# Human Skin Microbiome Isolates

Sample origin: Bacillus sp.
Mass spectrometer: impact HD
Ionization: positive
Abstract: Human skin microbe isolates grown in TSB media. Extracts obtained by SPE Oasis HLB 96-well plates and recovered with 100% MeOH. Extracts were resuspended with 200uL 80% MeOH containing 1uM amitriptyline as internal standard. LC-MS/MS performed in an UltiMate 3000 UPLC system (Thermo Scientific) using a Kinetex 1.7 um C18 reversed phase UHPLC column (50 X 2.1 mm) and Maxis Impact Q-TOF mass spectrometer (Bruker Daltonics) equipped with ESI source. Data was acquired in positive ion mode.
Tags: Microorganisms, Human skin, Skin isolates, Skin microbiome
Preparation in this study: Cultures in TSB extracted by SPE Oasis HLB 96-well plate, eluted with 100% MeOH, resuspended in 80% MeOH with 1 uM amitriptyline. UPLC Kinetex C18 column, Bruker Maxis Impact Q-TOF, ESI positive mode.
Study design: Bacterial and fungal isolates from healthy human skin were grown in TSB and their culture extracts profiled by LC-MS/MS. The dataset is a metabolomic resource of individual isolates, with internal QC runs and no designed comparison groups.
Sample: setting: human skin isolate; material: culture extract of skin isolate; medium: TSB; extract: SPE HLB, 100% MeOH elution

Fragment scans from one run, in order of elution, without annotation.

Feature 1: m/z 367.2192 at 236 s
strong (>30%): 91.0280 105.0450 117.0465 128.0392 129.0476 131.0631 133.0429 141.0484 142.0544 143.0643 145.0797 155.0651 156.0722 157.0798 167.0669 168.0739 169.0821 171.0972 173.1153 179.0670 181.0838 182.0907 183.0986 193.0851 195.1003 197.1154 207.1003 209.1154 223.1317
medium (5-30%): 93.0432 119.0263 119.0619 159.0594 159.0966 165.0501 196.1071

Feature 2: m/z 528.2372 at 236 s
strong (>30%): 528.2371
medium (5-30%): 497.2157 506.2241 506.7264 510.2238 514.2382 519.2315 519.7332 520.2319
weak (<5%): 70.0359 136.0543 170.1715 306.0813 367.6607 378.1255 411.6830 423.2070 425.2276 457.7159 463.7137 471.2300 483.7181 491.7255 492.2230 497.7185 499.2292 505.2331 505.7317 507.2260 510.7233 511.2240 513.2302 513.7338 514.7374 515.2450 520.7311

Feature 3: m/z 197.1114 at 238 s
strong (>30%): 98.0341 124.0884 154.0535 197.1113
medium (5-30%): 70.0367 71.9240 72.0526 72.9080 98.9502 100.0520 109.0630 112.0025 116.9621 125.0002 125.0480 130.9799 132.9369 137.0483 150.9492 153.0464 155.0102 155.0573 169.1145 180.0859
weak (<5%): 83.9904 141.0042

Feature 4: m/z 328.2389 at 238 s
strong (>30%): 106.0249
medium (5-30%): 60.0152 69.0403 74.0311 81.0414 83.0586 88.0127 93.0441 95.0589 102.0293 107.0602 109.0769 120.0418 121.0772 123.0931 135.0953 137.1116 149.1116 205.1782 310.2295
weak (<5%): 79.0257 98.9503 107.0279 110.0460 130.9801 157.0774

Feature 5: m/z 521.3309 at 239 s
strong (>30%): 184.1882
medium (5-30%): 136.0537 157.0412 165.0349 182.0624 185.1919 188.0526 216.0492 233.0787 262.0583 275.0886 279.0848 296.1127
weak (<5%): 87.0283 205.0807 276.0908

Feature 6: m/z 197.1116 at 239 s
strong (>30%): 70.0367 124.0892 154.0527 169.1134
medium (5-30%): 72.0515 72.9081 98.0343 98.9491 100.0487 109.0522 116.9624 124.9949 125.0465 132.9363 141.1179 149.0848 150.9474 153.0447 168.9607 197.1110
weak (<5%): 110.0478 130.9792 155.0567

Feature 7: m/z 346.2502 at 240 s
strong (>30%): 106.0252 120.0421
medium (5-30%): 74.0317 81.0424 83.0582 88.0125 93.0430 95.0591 102.0299 107.0286 109.0761 121.0783 123.0939 135.0935 149.1114 155.0658 310.2264
weak (<5%): 84.0176 107.0609 264.2186

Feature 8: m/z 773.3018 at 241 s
strong (>30%): 303.0581 669.2877 670.2908
medium (5-30%): 301.0417 304.0613 389.2017 391.2168 671.2926
weak (<5%): 390.2025 773.3021

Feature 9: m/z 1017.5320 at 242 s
strong (>30%): 983.4813 1000.5104 1001.5105 1017.5313
medium (5-30%): 171.0582 184.1897 227.0859 278.1022 314.1231 340.2509 365.1386 383.1514 435.1522 503.3175 535.2442 535.7460 608.3672 687.3777 722.4111 723.4009 740.4175 837.4407 955.4941 956.4949 964.4833 965.4752 966.4710 972.5134 981.5153 982.5059 984.4818 985.4839 989.5355 990.5382 999.5146 1002.5057

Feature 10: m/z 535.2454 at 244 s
strong (>30%): 535.2449
medium (5-30%): 513.2319 513.7339 521.2480 526.2394 526.7402 527.2403
weak (<5%): 136.0544 184.1878 198.2048 306.0821 477.7313 490.7262 495.2216 495.7171 498.2257 499.2335 499.7357 503.7320 504.2266 504.7276 505.2274 505.7251 511.2357 511.7350 512.2405 512.7386 514.2343 517.2340 517.7327 518.2349 520.2397 520.7409 521.7480 522.2504 527.7418

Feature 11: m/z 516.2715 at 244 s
strong (>30%): 136.0541 184.1886
medium (5-30%): 70.0367 87.0288 137.0582 185.1916 199.0911 209.1741 227.0881 233.0774 250.1051 261.0752 278.1019 279.0906 285.2422 296.1140 307.0827 314.1257 327.2564 340.2516 366.1227 375.1225 379.1526 392.1508 397.1669 414.1930 415.1779 432.2048 503.3205
weak (<5%): 107.0244 161.0731 167.0637 323.2242 387.1795 396.1812 396.2812

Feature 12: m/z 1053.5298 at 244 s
strong (>30%): 535.2461 535.7469 1053.5294
medium (5-30%): 536.2488 1014.5230 1025.4667 1031.5464 1032.5493
weak (<5%): 536.7487 995.4571 997.4933 1013.5358 1015.5244 1026.4719 1051.0212

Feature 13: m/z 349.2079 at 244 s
strong (>30%): 106.0251 129.0469
medium (5-30%): 60.0148 81.0425 88.0130 93.0449 95.0594 107.0241 107.0617 109.0774 117.0459 121.0788 123.0933 128.0401 131.0642 135.0964 141.0497 142.0544 143.0648 150.1149 153.0487 154.0563 155.0668 167.0659 168.0719 169.0803 170.0874 179.0685 181.0835 183.0962 193.0839 195.1008 207.1012 209.1160 311.2298 349.2107

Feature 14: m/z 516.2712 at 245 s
strong (>30%): 136.0540 184.1884
medium (5-30%): 70.0361 87.0284 107.0245 137.0569 185.1920 199.0909 209.1740 227.0878 233.0776 250.1050 261.0749 278.1017 279.0869 285.2419 296.1128 307.0824 314.1245 327.2546 340.2502 379.1537 392.1509 396.2805 397.1654 414.1927 415.1776 432.2061 441.3008 503.3208
weak (<5%): 119.0256 161.0724 226.2023 323.2239 366.1226 396.1799

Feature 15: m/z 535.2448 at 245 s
strong (>30%): 535.2450
medium (5-30%): 513.2315 513.7335 521.2476 526.2403 526.7401 527.2390
weak (<5%): 136.0544 182.0643 184.1883 198.2057 275.0908 396.6898 418.6917 495.2205 495.7216 497.2327 498.2253 499.2329 499.7361 504.2271 504.7286 505.2268 506.2367 511.2363 512.2406 512.7374 514.2375 517.2342 517.7342 518.2322 520.2399 520.7407 521.7490 522.2493 527.7396

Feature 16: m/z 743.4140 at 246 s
strong (>30%): 182.0998 251.1299 432.2478
medium (5-30%): 136.0907 143.0645 145.0799 147.0961 157.0817 159.0966 164.0881 171.0982 181.0841 183.1019 184.1145 209.1167 223.1336 233.1177 234.0990 252.1327 253.1452 260.1151 268.1570 269.1426 286.1324 288.1478 382.2304 384.2450 433.2516 434.2628 449.2747 450.2786 563.3465 564.3497 565.3604
weak (<5%): 155.0653 274.1321

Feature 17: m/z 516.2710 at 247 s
strong (>30%): 136.0540 184.1883 227.0875
medium (5-30%): 70.0362 87.0288 107.0243 119.0254 137.0576 171.0578 185.1915 195.0591 199.0912 209.1746 233.0779 250.1049 261.0741 278.1017 279.0883 296.1134 307.0826 314.1245 327.2560 340.2491 366.1216 379.1548 396.1829 397.1646 414.1929 415.1786 432.2037 503.3202
weak (<5%): 74.0319 226.2019 375.1229 392.1493 396.2798

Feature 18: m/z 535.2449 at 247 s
strong (>30%): 535.2452
medium (5-30%): 513.2330 513.7332 521.2467 526.2392 526.7401 527.2396
weak (<5%): 70.0364 136.0544 182.0637 184.1884 198.2047 275.0892 306.0828 464.2238 477.7293 490.7252 498.2311 499.2336 499.7329 504.2264 504.7256 505.2290 506.2385 511.2338 512.2410 512.7372 514.2355 517.2318 517.7332 518.2331 520.2394 520.7404 521.7505 522.2497 527.7396

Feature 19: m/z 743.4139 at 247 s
strong (>30%): 182.0997 251.1300
medium (5-30%): 136.0904 143.0636 145.0803 147.0955 157.0819 159.0960 164.0883 171.0982 183.1019 184.1146 209.1168 211.1320 223.1334 225.1487 233.1181 234.0982 235.1340 252.1319 253.1454 254.1465 260.1154 268.1574 286.1335 288.1483 382.2316 384.2467 432.2488 433.2515 434.2629 449.2759 451.2888 563.3452 564.3475 565.3622

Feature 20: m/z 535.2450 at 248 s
strong (>30%): 535.2446
medium (5-30%): 198.2049 504.2256 513.2331 513.7330 521.2451 526.2394 526.7391 527.2373
weak (<5%): 70.0370 136.0537 182.0631 184.1891 275.0895 396.6878 455.7124 477.7332 495.2227 498.2269 499.2345 504.7254 505.2293 506.2341 511.2304 511.7379 512.2439 512.7387 514.2336 517.2336 517.7328 518.2298 520.2385 520.7389 521.7469 522.2494 527.7405

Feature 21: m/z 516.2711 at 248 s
strong (>30%): 136.0536 184.1880 227.0880
medium (5-30%): 70.0357 74.0310 87.0288 107.0239 119.0257 137.0582 161.0728 171.0569 185.1909 191.1595 199.0905 209.1734 233.0780 250.1057 261.0746 278.1026 279.0857 296.1116 307.0811 314.1231 340.2499 379.1562 396.1779 396.2824 397.1690 414.1915 415.1743 432.1978 441.2989 503.3216
weak (<5%): 327.2570 366.1216 376.1054

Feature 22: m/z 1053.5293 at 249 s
strong (>30%): 535.2451 1053.5305
medium (5-30%): 535.7468 536.2495 1031.5469
weak (<5%): 526.2410 536.7480 537.2481 995.4561 997.4932 1013.5460 1014.5255 1015.5189 1025.4690 1026.4688 1032.5510 1033.5529

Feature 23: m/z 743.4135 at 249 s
strong (>30%): 182.0998 251.1304 253.1461 432.2480
medium (5-30%): 120.0582 129.0797 131.0626 136.0902 143.0643 145.0798 147.0971 157.0818 159.0972 164.0879 183.1017 184.1153 207.0999 209.1173 223.1334 225.1488 234.0985 252.1315 260.1145 268.1585 270.1727 274.1319 286.1324 382.2323 384.2452 433.2487 434.2644 449.2748 485.3012 535.7458 563.3459 565.3603

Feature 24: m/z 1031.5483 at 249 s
strong (>30%): 996.5155 997.4976 998.4973 1014.5225 1015.5194 1031.5464
medium (5-30%): 136.0548 184.1891 227.0876 278.1017 279.0875 296.1135 314.1240 327.2552 397.1666 441.3030 493.3000 503.3188 604.3712 617.3684 701.3925 737.4152 754.4364 755.4299 969.5020 970.5036 978.5012 979.4827 980.4807 986.5255 995.5227 999.4977 1003.5524 1013.5353 1016.5184 1017.5151

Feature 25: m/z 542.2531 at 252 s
strong (>30%): 542.2531
medium (5-30%): 520.2405 520.7422 528.2547 533.2477 533.7479 534.2488
weak (<5%): 136.0538 198.2054 306.0819 462.7238 484.7395 497.7347 502.2268 502.7277 504.2449 505.2356 506.2413 511.2342 511.7358 512.2363 512.7347 513.2413 518.2424 518.7419 519.2494 519.7469 521.2414 524.2415 524.7432 525.2404 527.2471 527.7498 528.7577 529.2557 534.7484

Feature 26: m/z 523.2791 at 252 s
strong (>30%): 136.0539 198.2049
medium (5-30%): 70.0363 87.0283 137.0574 199.0911 199.2087 223.1903 227.0880 233.0779 250.1050 261.0747 278.1019 279.0869 296.1133 307.0833 314.1255 341.2719 354.2684 366.1232 379.1553 392.1505 397.1662 414.1924 415.1786 432.2042
weak (<5%): 107.0247 171.0574 228.0920 240.2182 375.1231 396.1804 455.3184 517.3389

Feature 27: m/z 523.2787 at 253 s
strong (>30%): 136.0540 198.2051
medium (5-30%): 70.0362 87.0287 119.0258 137.0574 199.0909 199.2087 223.1903 227.0882 233.0779 250.1050 261.0743 278.1018 279.0865 296.1138 307.0828 314.1250 341.2712 354.2668 379.1540 397.1655 414.1921 415.1788 432.2041
weak (<5%): 107.0246 161.0725 171.0579 195.0597 205.1784 240.2184 299.2603 392.1512 396.1825 410.2950 517.3350

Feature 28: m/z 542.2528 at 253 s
strong (>30%): 542.2532
medium (5-30%): 520.2407 520.7399 528.2547 533.2482 533.7473 534.2481
weak (<5%): 136.0551 198.2054 306.0805 403.6982 484.7371 485.2391 497.2354 497.7322 505.2361 505.7377 506.2411 510.7391 511.2354 511.7353 512.2394 512.7366 513.2455 518.2403 519.2474 519.7480 521.2412 524.2432 524.7403 525.2397 527.2465 527.7490 528.7565 529.2595 534.7507

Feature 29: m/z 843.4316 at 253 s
strong (>30%): 182.0996 251.1300 432.2481 563.3462
medium (5-30%): 136.0908 143.0649 145.0800 147.0961 157.0813 159.0970 164.0879 171.0983 183.1021 184.1146 209.1169 223.1335 225.1490 233.1174 234.0988 252.1331 253.1449 260.1157 266.1416 268.1572 286.1318 288.1473 382.2308 384.2447 400.2433 433.2523 434.2627 449.2745 450.2771 564.3503 565.3618 566.3640

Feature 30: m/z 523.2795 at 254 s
strong (>30%): 136.0541 198.2051
medium (5-30%): 70.0366 87.0284 107.0249 137.0573 199.0909 199.2092 223.1925 227.0881 233.0777 250.1057 261.0748 278.1017 279.0889 296.1128 307.0837 314.1253 354.2691 397.1664 410.2958 414.1930 415.1790 432.2027 517.3365
weak (<5%): 119.0260 161.0720 228.0912 299.2595 309.2449 341.2707 366.1229 376.1088 379.1569 396.1823 455.3171
